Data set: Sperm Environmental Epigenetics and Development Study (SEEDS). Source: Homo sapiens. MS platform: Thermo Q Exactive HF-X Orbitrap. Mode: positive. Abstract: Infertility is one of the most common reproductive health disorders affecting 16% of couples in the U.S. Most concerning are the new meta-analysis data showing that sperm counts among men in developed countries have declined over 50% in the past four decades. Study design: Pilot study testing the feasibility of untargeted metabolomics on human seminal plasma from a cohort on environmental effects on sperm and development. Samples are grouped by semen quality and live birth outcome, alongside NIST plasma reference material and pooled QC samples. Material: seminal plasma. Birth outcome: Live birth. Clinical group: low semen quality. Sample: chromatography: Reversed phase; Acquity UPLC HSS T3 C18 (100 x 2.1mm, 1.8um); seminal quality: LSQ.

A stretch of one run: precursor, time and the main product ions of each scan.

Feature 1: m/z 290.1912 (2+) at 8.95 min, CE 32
87.056; 41 / 99.008; 21 / 201.165; 16 / 210.166; 17 / 214.667; 43 / 215.171; 15 / 220.152; 59 / 227.161; 21 / 228.665; 100 / 229.167; 29 / 237.670; 32 / 242.663; 45 / 243.166; 14 / 336.253; 13 / 419.326; 32 / 420.321; 22 / 465.334; 36 / 545.326; 12.

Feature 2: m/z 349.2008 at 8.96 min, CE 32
67.054; 10 / 143.085; 8 / 155.086; 10 / 157.101; 9 / 167.086; 11 / 169.102; 8 / 185.097; 20 / 187.114; 7 / 199.112; 15 / 203.107; 7 / 211.110; 8 / 217.122; 12 / 247.134; 8 / 277.160; 13 / 295.169; 21 / 313.180; 34 / 331.190; 100 / 349.198; 64.

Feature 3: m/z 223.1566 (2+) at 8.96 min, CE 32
84.081; 9 / 166.105; 10 / 191.104; 14 / 207.033; 7 / 214.152; 8 / 223.159; 50 / 225.043; 100 / 227.022; 10 / 428.281; 6.

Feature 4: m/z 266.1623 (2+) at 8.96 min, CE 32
110.072; 23 / 156.077; 11 / 163.106; 10 / 167.093; 6 / 186.108; 9 / 211.152; 7 / 220.157; 14 / 220.660; 6 / 225.150; 17 / 234.155; 84 / 234.657; 19 / 237.910; 7 / 243.160; 100 / 243.661; 29 / 248.155; 9 / 257.157; 42 / 257.660; 12 / 266.166; 52.

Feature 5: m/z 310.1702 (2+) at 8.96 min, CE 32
60.081; 5 / 81.070; 7 / 85.029; 100 / 93.070; 7 / 105.070; 8 / 110.071; 13 / 121.102; 12 / 131.086; 7 / 144.102; 5 / 149.097; 8 / 156.077; 8 / 157.050; 11 / 221.102; 6 / 249.099; 11 / 251.129; 16 / 267.109; 8 / 299.200; 14 / 317.211; 6.

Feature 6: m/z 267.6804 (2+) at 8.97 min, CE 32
84.081; 18 / 86.097; 8 / 120.081; 9 / 183.103; 11 / 200.155; 12 / 201.625; 10 / 217.636; 7 / 235.672; 25 / 236.174; 9 / 238.985; 21 / 240.964; 22 / 242.622; 8 / 251.139; 7 / 258.675; 100 / 259.176; 35 / 267.680; 60 / 351.230; 8 / 353.246; 10.

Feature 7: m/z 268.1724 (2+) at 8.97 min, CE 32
55.055; 7 / 83.085; 8 / 84.081; 17 / 183.103; 8 / 200.154; 15 / 201.624; 8 / 217.636; 8 / 218.152; 7 / 227.161; 8 / 235.673; 34 / 236.171; 7 / 244.674; 7 / 249.669; 9 / 258.676; 100 / 259.177; 37 / 353.245; 9 / 427.293; 6 / 434.262; 7.

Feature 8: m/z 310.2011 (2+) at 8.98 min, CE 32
60.081; 4 / 81.070; 5 / 85.028; 75 / 93.070; 5 / 105.070; 5 / 107.085; 3 / 110.071; 8 / 121.101; 9 / 131.086; 6 / 144.102; 3 / 149.096; 6 / 156.077; 4 / 157.050; 10 / 251.128; 13 / 292.676; 4 / 301.699; 4 / 310.202; 100.

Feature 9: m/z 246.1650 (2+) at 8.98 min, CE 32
70.065; 10 / 71.086; 8 / 112.087; 6 / 114.103; 11 / 133.087; 6 / 171.102; 6 / 175.118; 7 / 180.108; 22 / 183.912; 23 / 195.132; 7 / 199.944; 8 / 201.922; 6 / 213.959; 9 / 217.954; 12 / 228.155; 15 / 237.160; 100 / 237.661; 23 / 246.166; 25.

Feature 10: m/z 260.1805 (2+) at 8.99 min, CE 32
93.070; 20 / 95.086; 46 / 114.103; 85 / 139.111; 45 / 161.117; 20 / 168.926; 25 / 175.117; 21 / 185.928; 36 / 203.939; 32 / 213.959; 54 / 229.162; 85 / 231.971; 32 / 238.166; 35 / 251.175; 100 / 251.674; 25 / 260.181; 65 / 278.212; 42 / 337.260; 33.

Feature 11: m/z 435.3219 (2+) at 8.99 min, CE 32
72.081; 38 / 81.070; 10 / 84.081; 75 / 98.096; 14 / 112.112; 100 / 129.139; 24 / 140.071; 8 / 185.095; 8 / 380.268; 8 / 417.299; 12 / 417.807; 27 / 418.293; 9 / 425.799; 10 / 426.317; 88 / 426.812; 59 / 427.310; 17 / 519.426; 10 / 741.529; 10.

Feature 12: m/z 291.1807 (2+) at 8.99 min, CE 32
88.040; 36 / 114.102; 41 / 134.045; 50 / 218.869; 33 / 229.162; 67 / 237.178; 20 / 238.168; 48 / 249.670; 38 / 250.169; 23 / 251.175; 26 / 259.175; 31 / 260.180; 37 / 273.171; 80 / 273.671; 23 / 282.175; 100 / 282.678; 31 / 337.259; 23 / 419.326; 47.

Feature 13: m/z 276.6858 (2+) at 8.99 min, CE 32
60.045; 95 / 84.081; 23 / 84.960; 16 / 190.874; 20 / 206.869; 20 / 208.883; 53 / 218.872; 31 / 220.885; 16 / 235.170; 39 / 236.878; 23 / 258.679; 17 / 262.889; 16 / 267.684; 18 / 276.690; 49 / 336.254; 16 / 420.313; 45 / 465.334; 100 / 466.334; 28.

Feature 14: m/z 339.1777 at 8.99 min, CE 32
72.080; 1 / 84.081; 2 / 110.070; 3 / 112.112; 2 / 202.874; 2 / 213.097; 3 / 218.870; 2 / 220.880; 1 / 339.179; 100.

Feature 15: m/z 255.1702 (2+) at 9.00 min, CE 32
95.086; 3 / 129.070; 11 / 145.101; 5 / 155.086; 4 / 157.101; 3 / 169.101; 3 / 171.117; 4 / 173.096; 5 / 181.102; 6 / 195.116; 7 / 197.134; 2 / 199.113; 2 / 211.149; 7 / 223.063; 2 / 237.164; 14 / 240.937; 4 / 241.039; 4 / 255.174; 100.

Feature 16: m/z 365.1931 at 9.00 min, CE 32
72.081; 2 / 84.081; 2 / 202.874; 1 / 218.869; 3 / 336.934; 4 / 347.119; 2 / 365.195; 100.

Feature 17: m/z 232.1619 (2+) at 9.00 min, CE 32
73.439; 4 / 84.081; 14 / 85.029; 8 / 118.077; 4 / 166.104; 20 / 214.152; 8 / 223.157; 100 / 223.659; 25 / 383.641; 4 / 428.280; 8.

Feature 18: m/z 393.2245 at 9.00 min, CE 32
375.214; 18 / 393.225; 100.

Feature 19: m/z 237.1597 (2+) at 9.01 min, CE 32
70.065; 5 / 71.086; 4 / 99.081; 2 / 112.087; 4 / 114.102; 4 / 155.085; 2 / 167.085; 3 / 171.101; 3 / 175.119; 4 / 180.108; 13 / 181.101; 9 / 183.118; 2 / 195.119; 7 / 207.072; 3 / 223.064; 14 / 228.154; 8 / 228.656; 2 / 237.161; 100.

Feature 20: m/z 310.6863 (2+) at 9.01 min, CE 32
84.045; 16 / 85.028; 100 / 110.072; 25 / 121.101; 12 / 149.097; 7 / 156.078; 20 / 157.049; 9 / 159.117; 9 / 221.106; 14 / 249.099; 19 / 251.130; 15 / 267.112; 18 / 291.231; 11 / 292.676; 34 / 293.173; 22 / 296.919; 12 / 301.218; 8 / 301.685; 12.

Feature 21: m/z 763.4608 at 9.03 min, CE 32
331.176; 5 / 375.209; 15 / 393.224; 100.

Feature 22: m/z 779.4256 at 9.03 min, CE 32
329.142; 8 / 347.153; 24 / 355.158; 9 / 373.169; 10 / 391.179; 26 / 409.190; 100.

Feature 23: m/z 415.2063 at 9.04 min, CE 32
353.171; 2 / 371.194; 1 / 397.199; 2 / 415.207; 100.

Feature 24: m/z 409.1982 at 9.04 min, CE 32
165.021; 4 / 209.049; 4 / 229.092; 7 / 285.116; 4 / 311.132; 10 / 329.143; 34 / 337.148; 10 / 347.153; 78 / 355.159; 28 / 365.165; 10 / 373.169; 36 / 391.179; 100.

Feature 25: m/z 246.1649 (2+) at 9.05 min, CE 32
70.065; 10 / 71.085; 5 / 112.087; 4 / 114.102; 9 / 133.086; 6 / 149.109; 4 / 171.103; 6 / 175.119; 8 / 180.107; 20 / 183.912; 11 / 195.130; 8 / 199.944; 5 / 228.153; 19 / 237.160; 100 / 237.661; 33 / 246.165; 25.

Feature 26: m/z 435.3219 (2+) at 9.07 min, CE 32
72.081; 22 / 81.070; 10 / 84.081; 52 / 98.097; 11 / 99.080; 11 / 112.112; 89 / 129.070; 8 / 129.139; 20 / 412.787; 10 / 417.323; 18 / 417.804; 31 / 418.295; 11 / 425.804; 11 / 426.317; 100 / 426.814; 66 / 427.310; 10 / 519.429; 8 / 741.493; 7.

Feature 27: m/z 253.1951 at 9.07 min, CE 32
81.070; 9 / 84.959; 15 / 123.042; 8 / 151.039; 14 / 159.117; 8 / 169.101; 8 / 171.117; 11 / 177.128; 10 / 179.142; 8 / 183.118; 8 / 197.133; 11 / 207.138; 8 / 211.148; 11 / 217.121; 11 / 225.081; 9 / 235.134; 12 / 238.942; 10 / 253.196; 100.

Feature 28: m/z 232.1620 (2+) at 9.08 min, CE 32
71.086; 4 / 84.081; 15 / 166.105; 18 / 181.129; 4 / 214.153; 10 / 223.157; 100 / 223.658; 25 / 232.161; 8 / 428.281; 9.

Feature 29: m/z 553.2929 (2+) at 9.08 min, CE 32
84.045; 39 / 102.055; 21 / 129.102; 26 / 226.079; 28 / 283.102; 16 / 336.166; 29 / 337.150; 57 / 354.178; 17 / 382.171; 16 / 404.321; 22 / 448.305; 18 / 449.334; 95 / 491.344; 73 / 578.345; 45 / 689.381; 28 / 706.405; 100 / 707.404; 31 / 862.498; 27.

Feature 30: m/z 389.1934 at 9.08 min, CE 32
72.080; 1 / 84.081; 1 / 185.237; 1 / 302.820; 1 / 371.191; 3 / 389.194; 100.

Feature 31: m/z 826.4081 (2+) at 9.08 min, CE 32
141.066; 11 / 159.077; 11 / 187.072; 9 / 216.098; 22 / 303.130; 13 / 400.285; 9 / 408.173; 10 / 688.396; 7 / 730.376; 13 / 730.865; 8 / 773.888; 10 / 774.384; 9 / 817.407; 11 / 817.900; 15 / 826.404; 100 / 844.485; 8 / 1145.580; 11 / 1244.648; 12.

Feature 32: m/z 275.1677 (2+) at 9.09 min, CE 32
187.007; 7 / 225.021; 8 / 243.031; 24 / 261.043; 100.

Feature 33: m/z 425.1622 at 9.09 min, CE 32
72.081; 56 / 84.080; 35 / 110.072; 77 / 131.084; 36 / 227.046; 30 / 345.114; 68 / 363.127; 100 / 371.132; 75 / 389.141; 68 / 393.119; 34 / 393.252; 30 / 407.151; 93.

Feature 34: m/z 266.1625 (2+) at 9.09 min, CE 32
71.086; 22 / 84.960; 23 / 110.072; 89 / 156.078; 70 / 169.103; 19 / 182.050; 100 / 195.088; 32 / 213.098; 82 / 215.613; 32 / 219.898; 46 / 234.152; 22 / 237.910; 68 / 238.986; 22 / 240.968; 19 / 251.926; 37 / 252.091; 36 / 266.159; 41 / 301.218; 23.

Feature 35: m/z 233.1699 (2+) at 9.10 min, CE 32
84.081; 10 / 153.115; 7 / 167.112; 13 / 201.162; 7 / 210.167; 35 / 210.669; 8 / 215.159; 27 / 215.661; 6 / 224.165; 100 / 224.666; 22 / 402.299; 6.

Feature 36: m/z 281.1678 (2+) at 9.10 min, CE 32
70.065; 23 / 87.079; 8 / 99.080; 7 / 112.087; 12 / 114.103; 25 / 222.120; 11 / 227.166; 20 / 232.157; 10 / 241.163; 71 / 241.665; 22 / 249.161; 14 / 250.167; 29 / 263.158; 70 / 263.658; 18 / 272.163; 75 / 272.664; 19 / 281.170; 100 / 299.061; 24.

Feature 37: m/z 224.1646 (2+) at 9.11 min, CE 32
55.055; 4 / 71.086; 3 / 84.081; 15 / 95.086; 5 / 144.110; 6 / 153.114; 7 / 167.112; 26 / 167.613; 5 / 174.122; 4 / 187.129; 6 / 201.163; 10 / 210.167; 20 / 210.668; 5 / 215.159; 56 / 215.661; 13 / 224.165; 100 / 226.043; 38 / 227.041; 6.

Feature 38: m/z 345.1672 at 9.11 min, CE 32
84.081; 3 / 238.759; 1 / 266.219; 2 / 296.952; 2 / 313.189; 2 / 327.154; 3 / 345.167; 100.

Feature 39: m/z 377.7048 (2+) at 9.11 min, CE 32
74.060; 100 / 81.070; 29 / 84.044; 39 / 91.054; 23 / 99.080; 23 / 110.071; 69 / 136.076; 53 / 152.107; 31 / 156.078; 93 / 193.167; 23 / 237.125; 27 / 299.203; 27 / 341.233; 34 / 342.241; 30 / 359.694; 60 / 368.698; 44 / 472.280; 40 / 669.452; 23.

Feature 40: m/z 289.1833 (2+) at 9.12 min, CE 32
84.081; 25 / 87.055; 34 / 88.039; 22 / 99.008; 22 / 134.045; 26 / 210.138; 27 / 218.652; 100 / 219.152; 18 / 227.657; 71 / 231.145; 28 / 236.663; 29 / 257.048; 22 / 259.665; 33 / 261.041; 31 / 271.167; 19 / 275.058; 65 / 417.307; 32 / 463.319; 33.

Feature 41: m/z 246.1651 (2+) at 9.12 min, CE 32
55.055; 5 / 70.065; 9 / 71.086; 5 / 83.086; 8 / 112.087; 7 / 114.103; 18 / 145.088; 5 / 175.120; 8 / 180.107; 16 / 183.912; 12 / 187.116; 13 / 195.132; 5 / 196.121; 5 / 199.945; 6 / 228.154; 13 / 237.160; 100 / 237.661; 24 / 246.165; 28.

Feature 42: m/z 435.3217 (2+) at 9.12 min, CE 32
72.081; 28 / 81.070; 15 / 84.081; 66 / 98.097; 15 / 99.080; 13 / 112.112; 100 / 129.068; 19 / 129.139; 25 / 151.112; 13 / 399.796; 11 / 408.308; 26 / 408.801; 28 / 417.320; 46 / 417.811; 40 / 426.317; 80 / 426.817; 54 / 427.321; 13 / 741.494; 10.

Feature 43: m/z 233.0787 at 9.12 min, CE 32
84.081; 13 / 153.115; 8 / 167.112; 13 / 201.162; 6 / 210.167; 34 / 215.160; 25 / 224.165; 100 / 233.076; 5.

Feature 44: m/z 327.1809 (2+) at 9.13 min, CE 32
91.055; 12 / 110.071; 44 / 119.049; 16 / 136.076; 100 / 137.080; 7 / 147.045; 11 / 156.077; 64 / 299.200; 32 / 301.128; 12 / 302.113; 8 / 304.180; 7 / 317.210; 19 / 318.173; 25 / 318.676; 11 / 319.140; 23 / 426.278; 11 / 472.282; 36 / 473.282; 8.

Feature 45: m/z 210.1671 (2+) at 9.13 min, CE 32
55.055; 9 / 72.937; 6 / 81.070; 5 / 84.081; 17 / 84.959; 5 / 99.080; 5 / 118.076; 7 / 119.084; 8 / 130.087; 5 / 132.979; 6 / 153.114; 25 / 153.616; 5 / 183.913; 7 / 192.102; 6 / 201.162; 5 / 210.167; 100 / 402.302; 31 / 403.304; 8.

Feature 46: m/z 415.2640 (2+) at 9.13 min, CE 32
81.070; 61 / 84.081; 100 / 99.081; 34 / 297.183; 30 / 315.199; 28 / 347.236; 36 / 356.244; 50 / 356.747; 34 / 365.245; 32 / 370.240; 43 / 379.247; 58 / 379.750; 26 / 388.250; 74 / 388.755; 29 / 397.260; 56 / 405.773; 31 / 461.298; 65 / 479.312; 25.

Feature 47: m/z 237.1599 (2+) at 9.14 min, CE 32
59.265; 5 / 59.273; 5 / 73.047; 12 / 91.057; 4 / 107.052; 10 / 180.107; 5 / 192.964; 5 / 204.965; 6 / 207.032; 8 / 207.069; 19 / 222.974; 10 / 223.064; 100 / 225.078; 5 / 228.154; 8 / 255.089; 4.

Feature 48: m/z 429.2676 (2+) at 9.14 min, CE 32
72.081; 23 / 84.081; 20 / 114.103; 100 / 222.155; 32 / 297.183; 25 / 315.196; 27 / 371.253; 20 / 380.256; 33 / 380.759; 20 / 386.268; 26 / 389.262; 33 / 402.251; 27 / 411.260; 92 / 411.766; 31 / 420.269; 90 / 420.773; 33 / 445.316; 60 / 463.325; 38.

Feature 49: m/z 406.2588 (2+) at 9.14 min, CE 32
72.081; 70 / 81.070; 85 / 84.081; 81 / 99.081; 42 / 112.113; 48 / 129.139; 29 / 213.126; 29 / 297.186; 35 / 299.205; 33 / 347.234; 29 / 379.245; 72 / 379.769; 35 / 388.250; 96 / 388.777; 100 / 389.281; 27 / 397.260; 42 / 397.785; 58 / 461.304; 56.

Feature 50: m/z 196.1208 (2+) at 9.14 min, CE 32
55.935; 6 / 71.929; 10 / 72.937; 10 / 73.945; 5 / 89.940; 18 / 90.948; 6 / 102.948; 5 / 105.935; 65 / 117.935; 26 / 118.943; 7 / 119.951; 6 / 123.946; 5 / 131.950; 30 / 149.961; 100 / 163.977; 14 / 167.972; 11.

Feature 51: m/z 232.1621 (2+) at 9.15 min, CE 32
55.055; 48 / 83.086; 68 / 84.081; 64 / 85.029; 38 / 143.070; 38 / 173.048; 25 / 173.081; 14 / 173.112; 100 / 183.911; 58 / 201.049; 32 / 201.923; 14 / 214.152; 25 / 217.954; 21 / 219.027; 25 / 223.154; 24 / 234.149; 21 / 319.238; 20 / 363.224; 32.

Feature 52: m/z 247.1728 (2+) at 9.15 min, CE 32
70.065; 6 / 112.087; 6 / 114.103; 9 / 132.079; 5 / 167.118; 14 / 181.115; 7 / 208.152; 5 / 215.165; 14 / 215.663; 5 / 216.173; 6 / 224.170; 35 / 224.672; 8 / 229.163; 24 / 229.664; 6 / 238.168; 100 / 238.669; 25 / 247.172; 20.

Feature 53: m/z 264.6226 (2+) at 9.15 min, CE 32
110.072; 16 / 156.077; 8 / 215.111; 6 / 232.615; 2 / 233.111; 2 / 237.119; 2 / 241.621; 10 / 242.114; 8 / 242.624; 2 / 246.156; 3 / 247.170; 6 / 250.625; 3 / 255.618; 8 / 264.623; 100 / 273.628; 9 / 274.135; 3 / 373.169; 6 / 391.180; 3.

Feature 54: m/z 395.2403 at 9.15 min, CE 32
377.230; 19 / 395.241; 100.

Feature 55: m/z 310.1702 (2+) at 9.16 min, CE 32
84.044; 11 / 85.029; 39 / 95.061; 9 / 110.071; 50 / 130.050; 11 / 156.077; 100 / 157.079; 5 / 178.098; 15 / 222.087; 6 / 251.126; 5 / 267.109; 6 / 269.650; 6 / 281.192; 8 / 299.201; 34 / 300.205; 8 / 301.166; 6 / 317.211; 28 / 472.279; 5.

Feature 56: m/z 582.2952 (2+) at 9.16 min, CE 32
84.045; 29 / 102.055; 25 / 110.071; 17 / 129.102; 27 / 141.066; 58 / 159.077; 67 / 187.072; 57 / 489.263; 48 / 489.760; 20 / 578.342; 46 / 582.300; 57 / 689.382; 20 / 706.403; 100 / 707.400; 28 / 805.467; 21 / 862.489; 25 / 977.519; 37 / 978.518; 18.

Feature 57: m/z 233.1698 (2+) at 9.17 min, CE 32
55.055; 8 / 84.080; 9 / 84.960; 19 / 99.080; 9 / 155.039; 20 / 173.049; 65 / 173.613; 12 / 187.001; 9 / 189.016; 11 / 191.059; 14 / 200.654; 16 / 201.046; 100 / 205.012; 20 / 210.166; 14 / 215.159; 44 / 219.022; 43 / 224.164; 39 / 224.668; 9.

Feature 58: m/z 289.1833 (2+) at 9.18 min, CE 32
87.055; 62 / 88.039; 41 / 134.045; 57 / 186.618; 32 / 210.137; 29 / 218.653; 100 / 227.657; 72 / 231.144; 35 / 232.648; 26 / 236.663; 53 / 242.930; 30 / 250.661; 30 / 259.665; 40 / 271.166; 33 / 272.607; 46 / 400.290; 27 / 417.312; 47 / 463.318; 37.

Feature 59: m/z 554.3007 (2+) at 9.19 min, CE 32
84.045; 28 / 84.081; 16 / 86.097; 14 / 102.055; 14 / 110.072; 26 / 129.102; 28 / 337.152; 33 / 355.160; 24 / 450.326; 100 / 464.348; 16 / 492.342; 79 / 536.328; 14 / 578.348; 16 / 580.360; 17 / 689.388; 13 / 706.399; 29 / 707.406; 13 / 708.419; 38.

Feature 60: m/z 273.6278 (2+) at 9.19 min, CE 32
67.935; 20 / 201.863; 15 / 202.871; 30 / 202.912; 62 / 203.877; 14 / 205.123; 14 / 218.868; 38 / 219.874; 32 / 220.883; 61 / 227.060; 18 / 230.907; 27 / 240.890; 20 / 241.103; 19 / 258.900; 100 / 259.901; 23 / 264.103; 15 / 264.619; 32 / 265.123; 15.
